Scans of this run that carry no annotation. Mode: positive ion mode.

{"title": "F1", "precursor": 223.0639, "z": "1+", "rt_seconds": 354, "peaks": [[56.195, 0.359], [56.684, 0.353], [63.219, 0.375], [72.836, 0.350], [84.960, 1.000], [112.079, 0.364], [122.632, 0.403], [155.849, 0.469], [182.291, 0.461]]}

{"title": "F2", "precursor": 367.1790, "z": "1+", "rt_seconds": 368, "peaks": [[78.085, 0.050], [79.978, 0.049], [90.977, 0.105], [100.900, 0.049], [107.993, 0.052], [169.206, 0.052], [200.970, 0.086], [214.986, 1.000], [215.987, 0.080], [216.965, 0.128], [230.980, 0.470], [232.996, 0.441], [234.976, 0.259], [248.991, 0.458], [250.099, 0.056], [250.972, 0.109], [262.215, 0.057], [285.064, 0.272], [303.073, 0.100]]}

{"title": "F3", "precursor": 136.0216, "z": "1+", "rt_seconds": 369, "peaks": [[70.942, 0.042], [75.904, 0.024], [76.928, 0.041], [82.943, 0.026], [111.968, 0.038], [136.022, 1.000]]}

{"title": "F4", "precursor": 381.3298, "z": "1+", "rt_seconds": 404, "peaks": [[66.936, 0.062], [87.037, 0.073], [129.048, 0.126], [145.043, 0.138], [342.062, 0.087], [381.330, 1.000]]}

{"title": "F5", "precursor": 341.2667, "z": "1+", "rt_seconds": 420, "peaks": [[65.007, 0.048], [154.830, 0.070], [273.115, 0.065], [341.267, 1.000]]}

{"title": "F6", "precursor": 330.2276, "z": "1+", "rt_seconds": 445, "peaks": [[137.008, 0.029], [153.004, 0.150], [155.019, 0.169], [171.014, 1.000], [172.015, 0.021], [221.103, 0.059], [223.118, 0.102], [239.113, 0.351], [307.212, 0.186]]}

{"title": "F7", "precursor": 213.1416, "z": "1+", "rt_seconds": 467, "peaks": [[54.964, 0.022], [90.903, 0.052], [121.958, 0.062], [129.048, 0.054], [130.958, 0.172], [131.930, 0.551], [145.042, 0.211], [148.968, 0.385], [149.941, 1.000], [172.956, 0.037], [195.131, 0.132], [213.141, 0.602]]}

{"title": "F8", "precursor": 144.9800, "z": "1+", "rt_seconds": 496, "peaks": [[62.929, 0.208], [103.956, 0.209], [121.966, 1.000], [144.982, 0.027]]}

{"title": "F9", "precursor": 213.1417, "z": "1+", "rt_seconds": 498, "peaks": [[90.904, 0.043], [121.957, 0.043], [129.048, 0.133], [130.958, 0.043], [131.027, 0.033], [131.930, 0.449], [145.043, 0.246], [148.969, 0.173], [149.141, 0.030], [149.940, 1.000], [172.957, 0.032], [195.131, 0.124], [202.240, 0.038], [213.142, 0.785]]}

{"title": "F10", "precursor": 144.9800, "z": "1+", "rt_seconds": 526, "peaks": [[62.929, 0.207], [103.956, 0.220], [121.966, 1.000], [144.982, 0.032]]}

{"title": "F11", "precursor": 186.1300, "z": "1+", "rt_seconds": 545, "peaks": [[53.055, 0.050], [62.929, 0.086], [88.022, 0.102], [103.956, 0.090], [121.966, 1.000], [144.982, 0.251], [154.006, 0.058], [186.128, 0.901]]}

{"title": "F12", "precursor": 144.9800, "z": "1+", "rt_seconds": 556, "peaks": [[62.929, 0.178], [103.956, 0.170], [121.966, 1.000], [144.982, 0.031]]}

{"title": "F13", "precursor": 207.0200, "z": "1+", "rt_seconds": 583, "peaks": [[115.964, 1.000], [133.975, 0.301], [165.991, 0.064], [184.002, 0.121]]}

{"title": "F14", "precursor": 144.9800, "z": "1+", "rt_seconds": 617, "peaks": [[62.929, 0.150], [103.955, 0.113], [121.966, 1.000], [144.982, 0.037]]}

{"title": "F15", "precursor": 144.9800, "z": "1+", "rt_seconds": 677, "peaks": [[62.929, 0.174], [103.956, 0.132], [121.966, 1.000], [144.982, 0.037]]}

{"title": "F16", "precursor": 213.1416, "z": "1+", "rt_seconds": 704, "peaks": [[129.048, 0.338], [131.930, 0.077], [145.043, 0.372], [149.941, 0.301], [195.131, 0.253], [213.142, 1.000]]}

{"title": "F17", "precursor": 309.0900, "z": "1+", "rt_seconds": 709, "peaks": [[69.045, 0.040], [80.948, 0.025], [90.976, 0.031], [109.919, 0.021], [174.076, 0.028], [186.993, 0.026], [204.019, 0.039], [227.036, 0.129], [228.020, 0.107], [229.016, 0.044], [251.036, 0.035], [267.161, 0.022], [268.062, 1.000], [309.087, 0.055]]}

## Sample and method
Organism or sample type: Mus musculus
Acquired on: Q Exactive
Preparation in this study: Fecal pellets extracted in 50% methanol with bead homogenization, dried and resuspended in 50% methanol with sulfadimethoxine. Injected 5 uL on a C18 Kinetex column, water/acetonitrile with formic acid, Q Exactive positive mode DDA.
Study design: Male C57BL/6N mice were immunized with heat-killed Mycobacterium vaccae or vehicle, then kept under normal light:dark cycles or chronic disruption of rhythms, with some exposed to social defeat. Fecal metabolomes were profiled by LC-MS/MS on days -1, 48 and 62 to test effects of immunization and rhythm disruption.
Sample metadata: material: six standard mix (sulfamethazine, sulfamethizole, sulfachloropyridazine, amitriptyline, coumarin 314); run type: standard; method: C18 reverse phase, positive mode, Q Exactive; strain: C57BL/6N
Study: ONR Primary - Stool
